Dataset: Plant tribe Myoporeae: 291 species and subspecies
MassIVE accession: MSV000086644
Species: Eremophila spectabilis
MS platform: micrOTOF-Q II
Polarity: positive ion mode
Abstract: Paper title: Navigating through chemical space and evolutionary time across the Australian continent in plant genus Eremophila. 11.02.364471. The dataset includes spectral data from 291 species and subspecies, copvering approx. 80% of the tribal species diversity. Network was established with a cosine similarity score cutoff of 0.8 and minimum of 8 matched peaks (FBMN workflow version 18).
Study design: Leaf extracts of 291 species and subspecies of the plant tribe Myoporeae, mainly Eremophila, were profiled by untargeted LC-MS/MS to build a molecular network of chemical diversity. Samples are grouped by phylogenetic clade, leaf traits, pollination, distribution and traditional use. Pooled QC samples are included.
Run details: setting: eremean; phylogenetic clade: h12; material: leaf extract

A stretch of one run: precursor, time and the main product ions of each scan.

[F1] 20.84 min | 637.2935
| m/z | intensité |
| ---: | ---: |
| 205.1525 | 0.042 |
| 317.2077 | 0.054 |
| 393.0831 | 0.051 |
| 401.3358 | 0.041 |
| 525.1720 | 0.105 |
| 581.2384 | 0.759 |
| 582.2476 | 0.442 |
| 582.3591 | 0.062 |
| 583.2825 | 0.061 |
| 637.3015 | 1.000 |

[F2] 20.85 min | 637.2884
| m/z | intensité |
| ---: | ---: |
| 393.1001 | 0.055 |
| 525.1699 | 0.104 |
| 525.2616 | 0.049 |
| 581.2408 | 0.683 |
| 581.3174 | 0.281 |
| 582.2430 | 0.246 |
| 583.2433 | 0.074 |
| 637.2965 | 1.000 |

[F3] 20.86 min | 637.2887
| m/z | intensité |
| ---: | ---: |
| 237.1800 | 0.071 |
| 317.2068 | 0.074 |
| 525.1689 | 0.151 |
| 525.2827 | 0.082 |
| 581.2411 | 1.000 |
| 582.2431 | 0.510 |

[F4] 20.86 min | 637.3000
| m/z | intensité |
| ---: | ---: |
| 393.0744 | 0.084 |
| 393.3090 | 0.049 |
| 397.9637 | 0.051 |
| 525.2017 | 0.076 |
| 526.1727 | 0.049 |
| 581.2379 | 1.000 |
| 582.2386 | 0.207 |
| 583.2583 | 0.119 |
| 637.3002 | 0.917 |

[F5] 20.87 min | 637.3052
| m/z | intensité |
| ---: | ---: |
| 191.1357 | 0.055 |
| 393.0859 | 0.100 |
| 393.1362 | 0.055 |
| 400.7959 | 0.049 |
| 525.1769 | 0.150 |
| 581.2425 | 0.670 |
| 582.2335 | 0.292 |
| 637.3000 | 1.000 |

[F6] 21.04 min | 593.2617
| m/z | intensité |
| ---: | ---: |
| 147.1136 | 0.467 |
| 438.2112 | 0.548 |
| 591.2768 | 1.000 |
| 591.4604 | 0.400 |

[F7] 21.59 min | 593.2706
| m/z | intensité |
| ---: | ---: |
| 535.3709 | 0.056 |
| 593.2723 | 1.000 |

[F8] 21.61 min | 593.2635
| m/z | intensité |
| ---: | ---: |
| 280.2453 | 0.016 |
| 357.2399 | 0.014 |
| 533.2441 | 0.079 |
| 534.2575 | 0.018 |
| 534.3514 | 0.018 |
| 593.2709 | 1.000 |

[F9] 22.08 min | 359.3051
| m/z | intensité |
| ---: | ---: |
| 67.0532 | 0.294 |
| 71.0858 | 1.000 |
| 81.0682 | 0.420 |
| 83.0860 | 0.302 |
| 85.1008 | 0.793 |
| 95.0857 | 0.664 |
| 97.1013 | 0.391 |
| 99.1170 | 0.238 |
| 109.1008 | 0.464 |
| 267.2675 | 0.260 |

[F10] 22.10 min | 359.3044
| m/z | intensité |
| ---: | ---: |
| 69.0691 | 0.226 |
| 71.0847 | 0.705 |
| 81.0715 | 0.193 |
| 83.0844 | 0.365 |
| 85.1006 | 0.592 |
| 95.0849 | 1.000 |
| 97.1020 | 0.385 |
| 99.1161 | 0.167 |
| 109.0992 | 0.439 |
| 123.1179 | 0.205 |

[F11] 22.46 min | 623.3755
| m/z | intensité |
| ---: | ---: |
| 279.1906 | 1.000 |

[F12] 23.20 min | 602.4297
| m/z | intensité |
| ---: | ---: |
| 157.0979 | 0.137 |
| 171.1227 | 0.114 |
| 263.1760 | 0.099 |
| 281.1892 | 0.520 |
| 282.1945 | 0.102 |
| 299.1963 | 1.000 |
| 300.2042 | 0.162 |
| 313.2148 | 0.107 |
| 317.2076 | 0.242 |
| 331.2204 | 0.115 |
